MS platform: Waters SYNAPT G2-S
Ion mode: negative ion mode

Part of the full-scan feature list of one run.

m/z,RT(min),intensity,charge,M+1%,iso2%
215.033,0.74,1.3e4,-,-,-
146.046,0.74,1.3e4,1,5,-
177.041,0.74,1.2e4,-,-,-
256.050,0.74,1.2e4,-,-,-
281.087,0.74,9.2e3,-,-,-
75.009,0.74,6.9e3,-,-,-
263.077,0.74,6.6e3,-,-,-
129.020,0.74,5.6e3,-,-,-
449.030,0.74,4.7e3,-,-,-
217.030,0.74,4.4e3,-,-,-
211.082,0.74,3.7e3,-,-,-
470.150,0.77,2.5e4,-,-,-
267.073,0.79,2.3e5,-,-,-
283.068,0.79,8.4e4,1,12,-
290.088,0.79,3.6e4,-,-,-
128.035,0.79,3.5e4,1,5,-
429.125,0.79,2.3e4,1,17,-
135.031,0.79,1.9e4,-,-,-
200.056,0.79,1.4e4,-,-,-
346.055,0.79,1.0e4,-,-,-
611.143,0.79,9.7e3,-,-,-
133.014,0.79,8.3e3,-,-,-
232.029,0.79,6.3e3,-,-,-
115.004,0.79,5.4e3,-,-,-
275.032,0.79,4.2e3,-,-,-
188.056,0.79,3.9e3,-,-,-
369.098,0.79,3.8e3,-,-,-
180.067,0.80,8.1e3,1,17,-
431.139,0.82,2.3e4,1,18,-
142.051,0.82,8.1e3,-,-,-
145.062,0.82,5.5e3,-,-,-
201.038,0.84,1.0e5,1,6,-
89.025,0.84,5.8e4,-,-,-
236.021,0.84,9.7e3,-,-,-
228.085,0.84,7.7e3,-,-,-
217.012,0.84,6.1e3,-,-,-
230.065,0.84,5.5e3,-,-,-
266.076,0.84,5.3e3,-,-,-
154.062,0.85,1.5e4,1,6,-
130.088,0.85,5.1e3,-,-,-
157.012,0.87,1.9e4,1,5,-
292.987,0.87,7.2e3,-,-,-
225.000,0.87,4.1e3,-,-,-
308.960,0.89,3.6e3,-,-,-
112.986,0.91,3.4e4,1,2,-
248.961,0.91,2.0e4,1,4,-
180.973,0.91,1.1e4,-,-,-
264.934,0.91,1.0e4,-,-,-
332.921,0.91,9.2e3,-,-,-
316.947,0.91,7.8e3,-,-,-
484.870,0.91,5.6e3,-,-,-
400.909,0.91,5.3e3,-,-,-
348.895,0.91,5.0e3,-,-,-
416.883,0.91,4.7e3,-,-,-
116.072,0.91,3.7e3,-,-,-
500.843,0.91,3.7e3,1,10,25
174.956,0.95,4.5e3,-,-,-
124.008,1.00,4.3e3,-,-,-
330.046,1.07,6.8e4,1,11,-
167.021,1.07,6.5e3,1,13,-
240.049,1.07,6.5e3,-,-,-
201.038,1.07,5.9e3,-,-,-
290.088,1.07,4.4e3,1,18,-
135.032,1.09,2.4e4,1,8,-
128.035,1.09,2.0e4,-,-,-
346.055,1.09,1.4e4,-,-,-
302.050,1.09,9.8e3,-,-,-
151.026,1.11,3.5e5,1,5,-
325.041,1.11,2.6e4,1,13,-
108.021,1.11,1.9e4,1,4,-
263.040,1.11,4.4e3,-,-,-
611.143,1.13,5.2e4,1,23,10
633.125,1.13,1.8e4,1,23,12
655.106,1.13,9.1e3,1,29,19
677.088,1.13,6.0e3,1,23,14
305.068,1.13,3.8e3,2,28,-
369.097,1.15,3.6e3,-,-,-
773.195,1.17,5.7e3,1,34,17
243.062,1.20,7.8e4,1,9,1
200.057,1.20,1.6e4,1,10,-
110.025,1.20,5.7e3,1,7,-
279.038,1.20,3.6e3,1,16,49
468.099,1.22,4.0e3,-,-,-
180.067,1.24,3.6e4,1,9,1
383.121,1.24,8.8e3,1,20,-
405.104,1.24,4.9e3,1,18,-
470.128,1.24,3.9e3,1,21,-
202.049,1.24,3.9e3,1,15,-
163.040,1.24,3.6e3,-,-,-
248.054,1.24,3.6e3,1,11,-
333.143,1.25,9.9e3,1,15,-
242.101,1.32,4.8e3,-,-,-
256.117,1.40,8.9e3,-,-,-
283.164,1.44,3.9e4,1,13,-
130.088,1.44,3.1e4,-,-,-
198.075,1.45,8.5e3,-,-,-
142.051,1.53,4.0e3,-,-,-
488.136,1.53,3.7e3,1,25,-
420.149,1.55,3.4e4,1,16,3
432.113,1.55,5.8e3,1,17,-
295.127,1.55,3.8e3,1,14,-
573.225,1.55,3.8e3,1,24,-
267.073,1.57,4.7e5,1,9,1
557.134,1.57,6.1e4,1,22,4
135.031,1.57,1.5e4,1,7,-
847.194,1.57,1.2e4,1,36,10
710.210,1.57,6.5e3,1,27,6
325.032,1.57,5.1e3,1,11,37
625.122,1.59,7.4e3,1,24,5
582.202,1.59,6.4e3,1,27,9
335.060,1.60,1.6e4,1,12,2
393.102,1.60,4.3e3,1,15,-
282.084,1.64,5.2e3,1,14,-
429.125,1.70,2.9e4,1,17,3
497.112,1.70,9.6e3,1,22,3
283.068,2.08,5.2e4,1,11,2
351.055,2.08,1.1e4,1,14,2
151.026,2.08,7.0e3,1,6,-
305.050,2.08,6.3e3,1,12,-
294.029,2.57,5.7e3,1,11,-
164.072,2.60,8.1e4,1,9,1
351.132,2.60,6.6e4,1,18,2
232.059,2.60,2.7e4,1,12,2
538.192,2.60,6.2e3,1,28,-
606.179,2.60,5.6e3,1,33,11
487.107,2.60,4.7e3,1,31,7
419.119,2.60,4.4e3,1,21,-
299.063,2.60,3.9e3,1,10,-
555.093,2.60,3.7e3,1,24,8
147.045,2.61,1.4e4,1,10,-
249.063,2.90,4.6e3,1,8,-
662.155,3.05,2.2e4,1,25,12
684.137,3.05,7.1e3,1,26,10
706.119,3.05,5.2e3,1,27,12
330.574,3.05,4.5e3,2,31,-
218.103,3.07,3.0e4,1,9,-
286.090,3.07,1.2e4,1,12,-
308.072,3.07,4.5e3,-,-,-
88.041,3.07,4.4e3,-,-,-
134.048,3.30,4.0e3,-,-,-
181.051,3.47,4.5e3,1,11,-
425.124,3.58,4.3e3,1,23,-
203.083,3.65,3.4e4,1,12,-
271.070,3.65,2.0e4,1,11,2
225.064,3.65,8.8e3,1,18,-
293.051,3.65,4.5e3,1,13,-
429.154,3.65,4.2e3,1,26,-
415.230,3.91,4.9e3,1,21,-
158.083,4.00,5.7e3,1,14,-
272.015,4.02,7.1e3,1,10,-
138.056,4.02,5.5e3,1,10,-
204.028,4.02,4.2e3,1,10,-
211.018,4.43,4.8e3,-,-,-
112.986,4.90,7.5e3,-,-,-
207.012,5.08,4.0e3,1,15,6
202.109,5.43,1.1e4,1,8,-
195.064,5.50,6.0e3,1,8,-
172.098,5.56,5.0e3,1,8,-
248.960,5.58,6.3e3,-,-,-
316.947,5.63,4.1e3,-,-,-
236.093,5.71,6.1e3,1,12,-
174.956,5.76,8.8e3,1,7,-
163.034,5.92,4.8e3,-,-,-
321.043,6.11,5.8e4,1,14,5
337.038,6.12,7.5e3,1,17,6
343.025,6.12,6.9e3,1,15,-
530.278,6.21,9.1e3,1,33,-
297.134,6.23,1.2e4,1,18,-
359.124,6.23,9.8e3,1,20,-
381.106,6.23,4.4e3,1,21,-
403.087,6.23,3.7e3,-,-,-
165.979,6.26,5.8e3,-,-,-
241.073,6.27,1.3e4,-,-,-
209.079,6.31,1.8e4,1,9,-
187.098,6.31,1.4e4,1,11,-
277.067,6.31,4.5e3,-,-,-
377.069,6.34,4.3e3,1,21,-
360.148,6.39,2.3e4,1,18,-
660.340,6.39,4.7e3,-,-,-
650.257,6.47,2.0e4,1,27,10
718.244,6.47,1.3e4,1,31,13
786.231,6.47,7.6e3,1,30,-
1119.539,6.47,6.4e3,1,60,31
510.251,6.47,5.5e3,1,30,-
1187.526,6.47,4.0e3,1,49,26
598.239,6.47,3.7e3,1,23,12
514.283,6.49,3.0e6,1,27,7
582.270,6.49,2.1e5,1,24,7
1051.553,6.49,5.4e4,1,56,25
572.241,6.49,6.6e3,1,24,41
644.240,6.49,4.3e3,1,33,11
512.308,6.51,5.2e3,1,31,-
365.232,6.56,3.6e3,-,-,-
648.241,6.58,8.9e3,1,31,15
716.228,6.58,7.0e3,-,-,-
150.002,6.59,4.4e3,-,-,-
498.288,6.64,2.3e4,1,25,-
313.119,6.64,5.1e3,-,-,-
512.267,6.66,1.1e6,1,25,8
580.255,6.66,6.4e4,1,27,-
253.051,6.66,2.2e4,1,15,-
515.269,6.66,1.3e4,-,-,-
1047.521,6.66,4.6e3,1,58,-
784.215,6.66,4.4e3,-,-,-
511.253,6.72,4.7e3,-,-,-
213.113,6.74,6.3e4,1,10,-
281.100,6.74,1.8e4,1,13,2
496.272,6.78,1.2e4,1,25,-
313.119,6.82,1.8e4,-,-,-
544.293,6.82,6.1e3,-,-,-
201.113,6.86,1.2e4,-,-,-
223.095,6.86,9.3e3,-,-,-
498.288,6.87,7.3e5,1,25,6
566.275,6.87,5.5e4,1,26,9
634.262,6.87,7.2e3,1,25,-
702.249,6.87,5.0e3,1,32,-
252.087,6.89,6.7e3,-,-,-
1035.558,6.89,5.5e3,1,55,22
496.272,6.91,1.3e4,1,28,-
1029.571,6.91,9.6e3,-,-,-
484.273,6.91,5.4e3,1,26,-
514.283,6.92,6.3e6,1,25,7
582.270,6.92,1.9e5,1,23,7
1051.553,6.92,1.4e5,1,52,21
650.257,6.92,2.4e4,1,32,9
1119.540,6.92,1.6e4,1,57,27
718.244,6.92,1.3e4,1,34,13
1187.525,6.92,5.5e3,1,63,-
572.241,6.92,5.1e3,1,31,39
786.231,6.94,6.0e3,1,33,13
203.065,7.02,1.4e4,1,12,4
510.252,7.02,1.3e4,1,30,-
162.026,7.02,1.1e4,1,10,4
496.272,7.04,8.2e4,1,24,-
647.342,7.04,9.9e3,1,39,18
564.259,7.04,8.4e3,1,29,-
566.274,7.04,4.5e3,-,-,-
715.328,7.04,3.9e3,1,39,-
223.055,7.07,8.4e3,-,-,-
248.960,7.09,4.0e3,1,9,-
335.101,7.11,7.7e3,1,19,-
313.119,7.11,5.5e3,1,21,-
269.129,7.11,4.8e3,1,23,-
165.979,7.12,2.2e5,1,7,6
354.947,7.12,1.1e4,-,-,-
134.007,7.12,6.4e3,-,-,-
394.886,7.12,5.7e3,1,17,57
647.341,7.14,1.0e4,-,-,-
487.304,7.17,6.5e3,1,35,-
487.236,7.17,6.2e3,1,25,-
112.986,7.19,5.1e3,-,-,-
569.331,7.19,3.8e3,-,-,-
515.267,7.20,3.9e3,1,29,10
361.201,7.22,1.7e4,1,24,-
269.045,7.22,1.1e4,1,16,-
429.188,7.22,6.4e3,1,24,-
174.956,7.26,5.7e3,-,-,-
661.357,7.29,6.4e3,1,40,9
365.232,7.29,6.4e3,1,22,-
215.129,7.32,1.5e4,-,-,-
237.110,7.32,9.1e3,-,-,-
517.282,7.32,7.3e3,1,32,9
313.119,7.32,5.2e3,-,-,-
393.263,7.35,4.9e3,-,-,-
498.288,7.37,6.9e5,1,24,6
566.275,7.37,6.3e4,1,26,8
634.262,7.37,1.1e4,1,35,-
702.249,7.37,6.3e3,1,39,10
770.235,7.37,4.1e3,1,31,-
1019.562,7.37,3.9e3,-,-,-
649.356,7.37,3.8e3,1,46,-
517.315,7.39,8.5e3,1,32,6
585.303,7.39,5.3e3,1,29,-
464.182,7.42,4.0e3,1,33,-
423.274,7.46,4.3e3,-,-,-
498.288,7.47,3.5e5,1,23,7
242.176,7.47,1.2e4,-,-,-
313.119,7.49,1.4e4,1,22,-
531.298,7.49,1.4e4,1,30,-
335.100,7.49,5.2e3,1,17,-
661.357,7.51,6.5e3,1,39,-
492.276,7.51,4.7e3,1,28,-
553.336,7.54,4.1e3,1,41,-
285.126,7.55,2.1e4,1,14,2
464.181,7.55,4.0e3,1,36,-
647.341,7.57,5.9e3,1,42,-
391.212,7.57,5.2e3,-,-,-
363.217,7.59,5.2e3,-,-,-
149.061,7.59,4.4e3,-,-,-
217.048,7.59,4.2e3,-,-,-
501.320,7.60,4.4e4,1,31,-
569.308,7.60,2.4e4,1,27,-
267.114,7.60,8.2e3,1,17,-
487.305,7.62,4.7e3,1,38,-
545.272,7.62,3.6e3,-,-,-
275.026,7.66,2.0e5,1,8,30
189.973,7.66,5.1e4,-,-,-
191.970,7.66,1.5e4,-,-,-
343.013,7.66,9.3e3,-,-,-
407.279,7.67,1.2e5,1,21,3
475.266,7.67,4.0e4,1,26,-
494.293,7.67,1.2e4,1,29,-
453.285,7.67,9.6e3,1,31,5
543.253,7.67,8.7e3,1,25,-
443.170,7.67,4.7e3,-,-,-
464.300,7.67,4.0e3,-,-,-
611.240,7.67,4.0e3,1,49,-
533.310,7.69,2.6e4,1,29,6
647.341,7.69,6.5e3,1,43,11
503.337,7.69,6.3e3,1,31,-
447.133,7.72,1.6e4,-,-,-
269.139,7.74,7.4e3,-,-,-
337.126,7.74,5.7e3,-,-,-
229.144,7.75,1.3e4,1,14,-
453.284,7.75,9.2e3,-,-,-
251.127,7.75,8.0e3,1,15,-
261.994,7.75,6.4e3,-,-,-
533.310,7.79,1.9e4,1,30,7
613.300,7.79,3.6e3,1,34,-
545.314,7.80,2.8e4,1,28,9
489.321,7.80,9.4e3,1,33,-
557.307,7.80,4.0e3,1,34,-
485.290,7.82,3.6e3,1,26,-
443.170,7.84,1.2e4,1,25,-
269.139,7.84,5.5e3,-,-,-
337.126,7.84,3.9e3,-,-,-
407.279,7.86,7.4e5,1,21,3
475.266,7.86,1.7e5,1,23,4
453.284,7.86,5.8e4,1,23,-
543.253,7.86,2.5e4,1,28,6
815.564,7.86,2.4e4,1,53,-
659.341,7.86,1.4e4,1,36,-
611.240,7.86,1.2e4,1,30,5
465.238,7.86,8.0e3,-,-,-
679.227,7.86,5.1e3,1,31,-
405.263,7.86,5.0e3,-,-,-
503.267,7.86,4.2e3,1,34,-
267.114,7.87,9.0e3,-,-,-
178.088,7.87,6.3e3,-,-,-
222.077,7.87,5.6e3,-,-,-
537.237,7.87,4.8e3,1,30,-
283.110,7.90,7.4e3,1,15,-
471.311,7.92,7.0e3,1,30,-
499.305,7.94,4.1e3,-,-,-
647.341,7.95,3.9e3,1,51,-
492.277,7.97,6.4e3,1,34,-
501.321,7.99,2.3e4,1,30,-
569.308,7.99,9.3e3,1,35,12
149.061,7.99,4.5e3,-,-,-
405.264,8.00,4.4e4,1,25,-
473.251,8.00,1.4e4,-,-,-
482.293,8.00,6.6e3,1,31,-
451.269,8.00,3.9e3,1,27,-
533.310,8.02,2.6e4,1,29,7
487.305,8.02,6.4e3,1,29,7
267.114,8.04,4.6e4,1,17,-
418.176,8.04,4.0e3,1,28,-
473.325,8.06,2.5e4,1,33,-
296.616,8.06,1.1e4,2,34,-
541.312,8.06,8.1e3,1,35,-
293.179,8.10,1.1e4,1,14,-
269.131,8.14,4.0e4,1,13,2
494.293,8.14,7.2e3,1,33,-
391.284,8.15,5.6e3,-,-,-
501.321,8.17,3.8e4,1,31,5
569.308,8.17,1.5e4,1,34,6
473.326,8.17,9.8e3,1,30,-
243.160,8.17,8.1e3,-,-,-
265.142,8.17,4.9e3,-,-,-
149.061,8.17,3.8e3,-,-,-
405.264,8.19,6.3e4,1,23,-
473.251,8.19,2.7e4,1,24,-
451.269,8.19,2.0e4,1,28,-
541.239,8.19,4.8e3,-,-,-
515.303,8.20,1.2e4,1,28,15
395.310,8.20,9.7e3,-,-,-
209.155,8.22,1.3e5,1,11,-
321.132,8.22,6.0e4,-,-,-
253.145,8.22,2.0e4,-,-,-
631.347,8.22,1.4e4,1,37,-
277.142,8.22,4.3e3,-,-,-
471.310,8.24,1.2e4,-,-,-
411.305,8.28,1.7e6,1,23,3
479.292,8.28,1.5e5,1,22,4
410.298,8.28,2.2e4,-,-,-
547.279,8.28,2.1e4,1,27,-
1168.861,8.28,1.2e4,-,-,-
457.310,8.28,9.3e3,-,-,-
469.263,8.28,7.8e3,-,-,-
551.221,8.28,5.3e3,-,-,-
447.281,8.28,5.1e3,-,-,-
251.132,8.28,4.0e3,1,10,-
407.279,8.30,3.0e4,1,24,6
499.305,8.30,3.0e4,1,27,-
567.292,8.30,8.0e3,1,30,-
475.267,8.30,4.3e3,1,38,-
501.321,8.34,1.4e5,1,28,5
569.308,8.34,4.7e4,1,31,6
617.271,8.34,1.5e4,1,32,7
293.086,8.34,1.4e4,1,21,-
